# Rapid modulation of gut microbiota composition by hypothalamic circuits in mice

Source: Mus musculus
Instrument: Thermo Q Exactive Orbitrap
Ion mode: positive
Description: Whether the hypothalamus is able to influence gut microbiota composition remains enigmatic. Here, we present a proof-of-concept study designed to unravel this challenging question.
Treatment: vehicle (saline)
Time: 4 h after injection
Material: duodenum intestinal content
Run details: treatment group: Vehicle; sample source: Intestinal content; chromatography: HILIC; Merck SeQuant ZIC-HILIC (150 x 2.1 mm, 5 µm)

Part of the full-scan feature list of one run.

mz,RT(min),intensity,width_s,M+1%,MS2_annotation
84.0637,0.16,2.9e6,23,-,
83.0603,0.38,6.1e7,36,-,
95.0603,0.38,6.8e6,20,6,C5H7N2+
132.1018,0.43,3.7e6,33,-,
81.0448,0.48,1.4e7,33,5,C4H5N2+
90.0550,0.48,2.7e6,20,-,
520.5082,0.92,2.5e6,10,35,
83.0604,1.03,1.3e8,17,5,
74.0601,1.03,7.9e6,10,-,
151.0614,1.03,3.7e6,13,-,
279.1370,1.09,4.2e6,17,-,
152.1070,1.14,1.4e7,10,-,C9H14NO+
215.1389,1.14,4.1e6,13,10,C10H19N2O3+
201.1233,1.14,3.5e6,13,8,C9H17N2O3+
130.0862,1.20,3.2e6,20,7,C6H12NO2+
234.1850,1.25,7.9e6,10,-,C15H24NO+
593.3328,1.25,3.7e6,13,35,
595.3490,1.31,2.6e7,13,34,
210.1124,1.31,4.0e6,13,-,C11H16NO3+
261.1265,1.36,3.5e6,13,-,
275.1420,1.36,2.8e6,10,14,
195.1227,1.42,4.1e6,16,-,
226.1437,1.47,5.9e6,13,-,C12H20NO3+
259.1109,1.47,3.8e6,9,-,C11H19N2O3S+
342.2382,1.47,2.3e6,19,-,
123.0552,1.52,2.0e9,13,7,
219.0796,1.52,3.6e8,9,-,C8H15N2O3S+
124.0523,1.52,1.5e7,13,-,
149.0742,1.52,6.7e6,13,4,
279.1368,1.52,6.0e6,13,10,
119.0605,1.52,3.6e6,13,-,
372.2923,1.52,2.3e6,9,-,
205.0641,1.58,3.1e7,10,7,C7H13N2O3S+
344.2612,1.58,3.6e6,9,-,
328.2225,1.58,3.0e6,13,20,
246.1520,1.63,5.4e6,13,13,
220.1179,1.68,2.1e7,10,9,pantothenic acid; C9H17NO5 [M+H]+
427.2912,1.68,3.1e6,13,23,C21H39N4O5+
81.0448,1.79,1.4e7,23,-,C4H5N2+
346.1967,1.79,3.3e6,13,-,C15H28N3O6+
83.0604,1.85,7.2e7,39,-,
153.0658,1.85,4.7e7,13,7,C7H9N2O2+
177.0658,1.85,5.5e6,13,9,
261.1442,1.85,2.5e6,13,-,
203.1025,1.90,1.3e7,13,-,
190.0895,1.90,8.0e6,10,8,C8H16NO2S+
373.2076,1.90,5.3e6,13,16,C16H29N4O6+
132.1018,1.90,4.5e6,59,7,
90.0549,1.90,4.2e6,13,3,
204.1053,1.90,3.8e6,13,9,
118.0862,1.90,3.2e6,36,6,
95.0603,1.96,6.5e6,55,-,C5H7N2+
300.1914,1.96,3.7e6,13,16,
314.2070,1.96,3.6e6,13,14,
208.0637,1.96,2.7e6,13,-,C7H14NO4S+
116.0706,1.96,2.3e6,92,5,C5H10NO2+
234.1850,1.96,2.2e6,13,-,C15H24NO+
176.0739,1.96,2.1e6,13,8,C7H14NO2S+
183.0764,2.01,1.7e7,13,8,C8H11N2O3+
156.1018,2.01,9.1e6,10,9,
534.2589,2.12,4.2e6,10,23,C22H40N5O8S+
444.2448,2.12,3.3e6,13,20,C19H34N5O7+
278.2111,2.18,4.2e6,13,16,
81.0448,2.23,1.4e7,36,-,C4H5N2+
274.1394,2.23,3.8e6,13,-,
361.1965,2.29,4.9e6,13,-,C16H29N2O7+
86.0599,2.29,2.4e6,10,-,
231.1338,2.34,5.1e6,13,10,
83.0604,2.56,7.6e7,36,-,
345.1765,2.56,3.1e7,13,15,
362.2029,2.56,7.3e6,13,14,
86.0600,2.61,7.3e6,39,-,
224.0835,2.61,4.8e6,13,13,C12H15ClNO+
403.2182,2.61,4.3e6,13,16,
170.0810,2.67,6.8e6,16,9,C8H12NO3+
150.0583,2.72,6.8e6,16,-,
515.3146,2.72,6.1e6,13,27,
483.3425,2.72,3.1e6,13,28,
416.2133,2.78,2.8e6,13,18,
162.0583,2.89,4.7e8,13,7,C6H12NO2S+
166.0652,2.89,2.5e7,13,3,
217.1180,2.89,6.1e6,13,10,2;5-Bis(acetylamino)pentanoic acid; C9H16N2O4 [M+H]+
145.0317,2.89,3.6e6,13,6,C6H9O2S+
163.0578,2.89,3.3e6,10,-,
325.2116,2.89,2.2e6,13,17,
326.3776,3.05,2.4e6,10,23,
332.3307,3.11,9.5e7,13,24,C23H42N [M]+
83.0603,3.11,8.4e7,29,-,
304.2997,3.16,2.5e8,13,23,C21H38N [M]+
90.0913,3.16,2.3e6,23,-,
531.3095,3.27,1.2e7,23,28,C26H47N2O7S+
61.0399,3.32,5.2e8,10,0,
121.0719,3.32,8.0e7,13,-,
102.0661,3.32,4.7e7,13,3,
238.0990,3.32,1.5e7,13,12,Ketamine; C13H16ClNO [M+H]+
62.0432,3.32,7.1e6,13,-,
62.0368,3.32,4.7e6,13,-,
284.3307,3.38,3.6e6,13,21,C19H42N+
132.1018,3.43,2.6e6,26,-,
114.0661,3.48,4.4e6,23,-,C4H8N3O+
368.3518,3.48,2.9e6,13,23,
151.0613,3.48,2.8e6,94,-,C6H7N4O+
342.3362,3.54,8.0e6,16,22,
325.2269,3.54,3.4e6,13,20,Denatonium; C21H29N2O [M]+
366.3361,3.54,3.0e6,13,23,
139.0501,3.54,2.7e6,13,-,
83.0603,3.65,7.6e7,26,-,
114.0662,3.65,4.4e6,26,-,C4H8N3O+
214.2527,3.65,3.6e6,13,15,
132.1019,3.65,2.2e6,16,-,
148.0426,3.70,1.0e8,20,0,
149.0460,3.70,5.4e6,20,1,
152.0496,3.70,4.5e6,13,2,
428.3883,3.70,3.5e6,13,29,C29H50NO+
133.0607,3.70,2.5e6,13,-,
414.3725,3.76,3.1e6,16,30,
81.0448,3.81,1.5e7,49,-,C4H5N2+
83.0603,3.87,7.8e7,55,5,
130.1590,3.87,9.3e6,10,8,
430.4040,3.87,5.3e6,13,29,
144.9822,3.87,3.4e6,36,4,
238.0991,3.92,6.4e6,13,13,Ketamine; C13H16ClNO [M+H]+
226.1225,4.03,3.0e6,13,-,C15H16NO+
517.3305,4.08,1.5e7,42,28,
500.3037,4.08,5.7e6,46,27,
190.1589,4.08,5.0e6,13,-,C13H20N+
531.3098,4.25,1.0e7,16,28,C26H47N2O7S+
178.1338,4.30,2.5e6,13,-,
268.1037,4.41,7.1e7,16,10,Adenosine; C10H13N5O4 [M+H]+
136.0618,4.41,5.8e6,19,5,C5H6N5+
81.0447,4.46,1.5e7,35,-,
404.1418,4.46,3.3e6,13,-,
83.0603,4.52,7.1e7,22,-,
137.0395,4.52,6.4e6,13,3,
178.0721,4.52,2.6e6,19,7,C7H8N5O+
137.0502,4.52,2.5e6,19,-,
137.0381,4.52,2.2e6,13,10,
137.0457,4.57,8.5e8,19,6,
273.0838,4.57,7.0e7,13,11,
138.0428,4.57,1.2e7,19,5,
344.3153,4.62,1.2e7,19,20,C20H42NO3+
61.0399,4.67,3.2e6,39,-,
189.0869,4.83,6.0e6,16,7,
148.0426,4.89,7.5e7,23,0,C5H10NO2S+
206.0844,4.89,1.4e7,16,8,C8H16NO3S+
220.1000,4.89,7.7e6,20,10,C9H18NO3S+
95.0603,4.89,7.0e6,90,-,C5H7N2+
114.0662,4.89,5.6e6,65,-,
162.0582,4.89,4.3e6,16,7,C6H12NO2S+
149.0460,4.89,4.1e6,23,7,
132.1019,4.89,2.8e6,100,-,C6H14NO2+
247.1285,4.89,2.5e6,16,10,C10H19N2O5+
168.0654,4.89,2.4e6,23,10,C8H10NO3+
130.0862,4.89,2.2e6,71,7,C6H12NO2+
226.1435,4.94,1.0e7,16,11,C12H20NO3+
152.0496,4.94,3.7e6,23,2,
180.1018,4.94,3.0e6,16,10,C10H14NO2+
377.1451,5.00,6.8e6,16,17,Riboflavin; C17H20N4O6 [M+H]+
448.3417,5.11,2.3e7,13,28,CAR 20:4; C27H45NO4 [M+H]+
454.3887,5.11,1.2e7,13,29,C27H52NO4+
456.4048,5.11,3.5e6,13,31,
245.0765,5.11,2.1e6,13,10,
153.0406,5.16,4.2e7,13,5,C5H5N4O2+
452.3729,5.16,9.3e6,13,27,C27H50NO4+
194.0671,5.16,5.8e6,16,7,
450.3581,5.16,2.3e6,13,34,
442.3885,5.16,2.2e6,13,26,C26H52NO4+
424.3417,5.21,9.4e7,10,27,C25H46NO4+
426.3574,5.21,7.0e7,13,27,C25H48NO4+
428.3730,5.21,6.2e7,13,28,
81.0447,5.21,1.5e7,29,-,C4H5N2+
400.3418,5.27,1.7e8,13,26,C23H46NO4+
83.0603,5.27,9.6e7,42,-,
398.3262,5.27,2.0e7,13,25,CAR 16:1; C23H43NO4 [M+H]+
422.3259,5.27,7.9e6,13,27,C25H44NO4+
414.3572,5.27,4.9e6,13,26,CAR 17:0; C24H47NO4 [M+H]+
382.2948,5.32,1.8e7,13,22,C22H40NO4+
370.2949,5.32,1.6e7,16,23,CAR 14:1; C21H39NO4 [M+H]+
396.3105,5.32,1.1e7,13,23,C23H42NO4+
386.3260,5.32,6.4e6,13,23,CAR 15:0; C22H43NO4 [M+H]+
394.2948,5.32,3.1e6,13,21,C23H40NO4+
372.3105,5.38,3.8e7,13,23,CAR 14:0; C21H41NO4 [M+H]+
81.0448,5.38,1.3e7,13,-,C4H5N2+
368.2792,5.38,9.0e6,13,23,CAR 14:2; C21H37NO4 [M+H]+
83.0603,5.43,8.2e7,13,-,
344.2791,5.48,9.8e6,16,20,
342.2635,5.48,2.1e6,16,21,CAR 12:1; C19H35NO4 [M+H]+
182.1539,5.59,5.4e6,13,11,C11H20NO+
146.1175,5.64,3.8e7,13,8,C7H16NO2+
148.0426,5.70,6.1e6,46,-,C5H10NO2S+
83.0604,5.75,6.3e7,13,-,
533.3254,5.75,2.3e7,39,30,
516.2986,5.81,3.5e6,36,30,
113.1073,5.92,3.3e6,13,-,
531.3100,5.97,2.9e7,13,30,
514.2830,5.97,5.1e6,16,27,
83.0603,6.08,1.2e8,39,-,
88.1120,6.08,3.1e6,13,6,
81.0448,6.14,1.5e7,95,-,C4H5N2+
114.0662,6.14,3.8e6,68,-,
206.0481,6.14,3.3e6,36,8,C7H12NO4S+
132.1019,6.14,2.2e6,20,-,
151.0614,6.14,2.2e6,39,-,C6H7N4O+
84.0807,6.19,2.8e6,33,-,C5H10N+
144.9821,6.19,2.2e6,16,-,
288.2166,6.24,6.2e6,13,15,
84.0637,6.30,6.1e6,26,-,
456.3316,6.30,3.6e6,13,26,CAR 18:2;O2; C25H45NO6 [M+H]+
430.3161,6.30,3.3e6,10,23,CAR 16:1;O2; C23H43NO6 [M+H]+
480.2774,6.30,2.4e6,23,29,
300.2894,6.35,8.4e6,13,17,
151.0614,6.35,2.2e6,53,-,C6H7N4O+
156.1383,6.41,8.3e6,10,10,
132.1019,6.41,2.5e6,16,-,
516.2989,6.46,8.2e6,20,27,
130.0862,6.46,2.5e6,29,9,C6H12NO2+
776.5581,6.46,2.3e6,16,47,
260.1854,6.52,8.6e6,13,14,
748.5269,6.52,3.0e6,13,47,
724.5271,6.57,2.2e6,13,47,C41H75NO7P+
83.0604,6.63,1.3e8,36,-,
792.5529,6.63,3.2e6,13,46,PE 40:6; C45H78NO8P [M+H]+
764.5219,6.63,2.9e6,13,49,PE 38:6; C43H74NO8P [M+H]+
766.5371,6.63,2.3e6,13,45,PE 38:5; C43H76NO8P [M+H]+
768.5533,6.68,1.1e7,17,47,
740.5218,6.68,4.5e6,13,44,PE 36:4; C41H74NO8P [M+H]+
742.5369,6.74,5.1e6,13,45,
744.5531,6.85,1.2e7,16,45,C41H79NO8P+
716.5218,6.85,6.7e6,13,45,PE 34:2; C39H74NO8P [M+H]+
83.0603,6.90,1.6e8,20,-,
516.2989,6.90,1.4e7,20,28,
246.1697,6.90,1.2e7,10,12,
533.3255,6.96,6.9e7,20,32,
160.1331,6.96,4.5e6,13,8,C8H18NO2+
498.2881,6.96,2.8e6,16,33,C26H44NO6S+
142.1226,6.96,2.8e6,10,-,
154.0862,7.01,2.6e6,16,8,C8H12NO2+
232.1543,7.07,9.1e7,13,12,C11H22NO4+
116.1070,7.07,1.8e7,13,-,C6H14NO+
245.1857,7.07,3.6e6,13,13,
128.1070,7.12,9.1e6,10,7,
142.1227,7.12,2.3e6,23,9,
84.0807,7.17,4.7e6,98,6,C5H10N+
114.0662,7.17,3.3e6,36,-,C4H8N3O+
344.2064,7.17,2.8e6,13,18,CAR 10:2;O2; C17H29NO6 [M+H]+
187.1230,7.23,3.2e6,13,-,
137.0458,7.39,1.9e8,13,5,
83.0604,7.39,1.8e8,46,0,
269.0878,7.39,1.7e8,13,11,
537.1687,7.39,1.9e7,10,-,C20H25N8O10+
84.0637,7.39,8.8e6,68,2,
497.1333,7.39,2.7e6,13,21,
138.0429,7.39,2.6e6,13,-,
81.0448,7.45,1.7e7,29,-,C4H5N2+
61.0399,7.45,1.6e7,23,1,
102.0662,7.45,3.7e6,13,-,
151.0614,7.45,2.7e6,26,7,C6H7N4O+
218.1386,7.50,1.1e8,16,11,
123.0552,7.50,2.0e7,29,6,Nicotinamide; C6H6N2O [M+H]+
311.1597,7.50,9.6e6,13,16,
318.2999,7.50,6.1e6,10,17,
279.1700,7.50,4.8e6,10,-,
148.0426,7.50,4.4e6,49,5,C5H10NO2S+
222.0970,7.50,3.2e6,13,-,C8H16NO6+
204.0866,7.50,2.2e6,13,-,C8H14NO5+
162.0582,7.50,2.2e6,26,6,C6H12NO2S+
90.0913,7.55,3.7e6,59,5,
279.0795,7.55,2.8e6,23,13,
549.3201,7.55,2.5e6,13,30,
130.1226,7.55,2.2e6,13,9,C7H16NO+
502.2925,7.61,6.1e6,10,-,
189.1233,7.61,5.0e6,13,-,C8H17N2O3+
526.2926,7.61,2.5e6,10,31,LPE 22:6; C27H44NO7P [M+H]+
466.3289,7.61,2.2e6,10,-,
74.0965,7.66,5.6e6,26,4,
438.2975,7.66,3.7e6,10,-,C21H44NO6P [M+H]+
100.0756,7.66,2.6e6,33,-,
304.2115,7.66,2.6e6,13,14,CAR 8:0;O; C15H29NO5 [M+H]+
231.1701,7.72,1.4e7,16,11,
318.1907,7.72,1.2e7,13,15,CAR 8:1;O2; C15H27NO6 [M+H]+
478.2925,7.72,9.0e6,16,25,
144.9821,7.72,2.7e6,29,4,
482.3239,7.77,2.1e7,10,23,
480.3084,7.77,8.1e6,10,25,LPE 18:1; C23H46NO7P [M+H]+
188.1279,7.77,3.5e6,16,-,C9H18NO3+
130.0863,7.77,2.4e6,55,7,C6H12NO2+
454.2923,7.83,1.6e7,10,22,LPE 16:0; C21H44NO7P [M+H]+
160.1332,7.88,1.4e9,13,8,C8H18NO2+
83.0603,7.88,1.6e8,29,0,
229.1544,7.88,4.1e7,16,11,
161.1306,7.88,5.8e6,13,-,
132.1019,7.88,3.4e6,55,6,C6H14NO2+
207.1127,7.93,1.9e7,9,12,C11H15N2O2+
81.0448,7.93,1.8e7,36,5,C4H5N2+
160.1401,7.93,8.6e6,16,-,
123.0552,7.93,8.4e6,13,-,Nicotinamide; C6H6N2O [M+H]+
95.0603,7.93,7.5e6,160,-,C5H7N2+
160.1388,7.93,7.2e6,13,-,
114.0662,7.93,4.4e6,45,-,
90.0913,7.93,3.6e6,23,-,
160.1421,7.93,3.1e6,16,-,
160.1883,7.93,2.5e6,16,-,
196.0968,7.93,2.3e6,9,-,Tyrosine methyl ester; C10H13NO3 [M+H]+
316.2227,7.98,2.7e6,13,14,C15H30N3O4+
100.0756,7.98,2.4e6,16,8,
832.5830,8.04,6.7e6,10,49,
114.0663,8.04,3.6e6,26,-,
304.1750,8.04,2.6e6,10,-,
806.5690,8.09,2.4e7,20,49,PC 38:6; C46H80NO8P [M+H]+
808.5836,8.09,2.0e7,10,46,
834.5995,8.09,9.4e6,13,49,PC 40:6; C48H84NO8P [M+H]+
766.5737,8.09,2.4e6,13,52,PC O-36:5; C44H80NO7P [M+H]+
810.6000,8.15,2.3e7,13,48,PC 38:4; C46H84NO8P [M+H]+
384.1146,8.15,6.1e6,13,14,C14H18N5O8+
780.5534,8.15,4.1e6,13,48,PC 36:5; C44H78NO8P [M+H]+
782.5696,8.21,9.4e7,13,48,
83.0604,8.21,8.2e7,23,-,
756.5530,8.26,6.4e6,13,49,PC 34:3; C42H78NO8P [M+H]+
120.0807,8.32,6.1e7,13,-,C8H10N+
176.1133,8.32,2.6e7,13,-,
166.0789,8.32,2.6e6,13,-,
758.5693,8.37,1.0e8,20,48,PC 34:2; C42H80NO8P [M+H]+
786.6004,8.43,6.7e7,13,46,PC 36:2; C44H84NO8P [M+H]+
87.3988,8.43,3.7e6,10,-,
182.0302,8.43,3.0e6,10,-,C5H12NO2S2+
132.1019,8.54,1.7e9,9,7,
139.1189,8.54,8.1e7,9,-,
86.0964,8.54,4.8e7,9,5,
104.1098,8.54,1.1e7,19,-,
104.0781,8.54,5.9e6,13,6,
92.1102,8.54,2.5e6,9,-,
104.1361,8.54,2.4e6,16,-,
104.1069,8.59,2.2e9,16,0,C5H14NO [M]+
105.1102,8.59,1.3e8,16,2,
207.2065,8.59,5.4e7,13,-,
114.0662,8.59,1.4e7,32,4,C4H8N3O+
60.0810,8.59,5.5e6,16,7,
132.1420,8.59,2.7e6,22,-,
253.2118,8.59,2.3e6,13,-,
104.0787,8.64,4.1e6,19,9,
366.2018,8.64,2.7e6,13,-,
204.1229,8.69,7.3e7,13,9,Acetylcarnitine; C9H17NO4 [M+H]+
90.0913,8.69,3.2e6,22,-,
290.1594,8.69,2.3e6,13,-,
132.1019,8.75,9.4e8,10,2,
139.1190,8.75,1.1e8,10,-,
203.1389,8.75,1.1e7,13,-,
138.1156,8.75,5.2e6,13,-,
160.1331,8.75,3.9e6,13,10,C8H18NO2+
92.1102,8.75,3.1e6,10,-,
229.1544,8.75,2.8e6,13,13,
703.5746,8.80,1.2e8,13,42,
689.5586,8.80,9.4e6,10,48,
701.5587,8.80,2.6e6,13,40,SM 34:2;O2; C39H77N2O6P [M+H]+
146.1175,8.86,1.7e8,16,7,C7H16NO2+
83.0604,8.86,1.1e8,19,-,
205.0971,8.86,9.9e7,10,12,Tryptophan; C11H12N2O2 [M+H]+
544.3395,8.86,2.3e7,10,30,LPC 20:4; C28H50NO7P [M+H]+
188.0705,8.86,2.2e7,10,-,
81.0448,8.86,1.8e7,42,5,C4H5N2+
133.1055,8.86,1.3e7,16,-,
568.3395,8.86,5.4e6,10,33,LPC 22:6; C30H50NO7P [M+H]+
237.1231,8.86,2.4e6,10,-,
284.0986,8.91,1.2e7,13,-,C10H14N5O5+
86.0964,8.91,2.2e6,39,-,C5H12N+
520.3399,8.96,3.9e7,13,28,LPC 18:2; C26H50NO7P [M+H]+
524.3711,9.02,8.7e7,13,29,LPC 18:0; C26H54NO7P [M+H]+
90.0914,9.02,1.4e7,13,4,
522.3555,9.02,1.1e7,16,28,
613.2817,9.02,5.8e6,13,29,
496.3400,9.07,2.9e8,10,27,LPC 16:0; C24H50NO7P [M+H]+
83.0604,9.07,1.1e8,16,-,
103.0866,9.07,1.2e7,10,4,C4H11N2O+
510.3553,9.07,3.1e6,13,-,
150.0584,9.13,2.4e8,10,6,Methionine; C5H11NO2S [M+H]+
132.1019,9.13,3.5e7,19,-,C6H14NO2+
156.0720,9.13,3.4e7,10,-,
133.0317,9.13,1.7e7,10,5,C5H9O2S+
262.1646,9.13,9.7e6,13,12,CAR 5:0;O; C12H23NO5 [M+H]+
494.3241,9.13,9.6e6,13,27,
162.0760,9.13,8.6e6,13,6,Glutamic acid gamma methyl ester; C6H11NO4 [M+H]+
118.0862,9.13,8.3e6,13,6,
482.3244,9.13,2.1e6,13,-,
143.1179,9.18,5.1e6,10,-,C7H15N2O+
172.0967,9.18,3.8e6,13,9,
102.0914,9.23,1.7e7,10,6,
147.1128,9.23,6.7e6,19,-,C6H15N2O2+
120.1019,9.29,5.6e8,13,0,C5H14NO2+
121.1052,9.29,3.0e7,13,2,
137.0709,9.34,7.1e7,13,8,1-Methylnicotinamide; C7H9N2O [M]+
95.0604,9.34,7.9e6,48,-,C5H7N2+
112.0506,9.34,7.9e6,13,-,
146.1175,9.34,5.9e6,10,7,
120.0974,9.34,3.5e6,19,4,
120.0984,9.34,3.2e6,19,4,
141.1134,9.34,3.1e6,16,8,
334.1855,9.45,4.4e6,16,15,
90.0913,9.45,4.4e6,19,-,
217.1545,9.45,4.0e6,13,-,
167.0484,9.45,2.7e6,13,-,C4H11N2O3S+
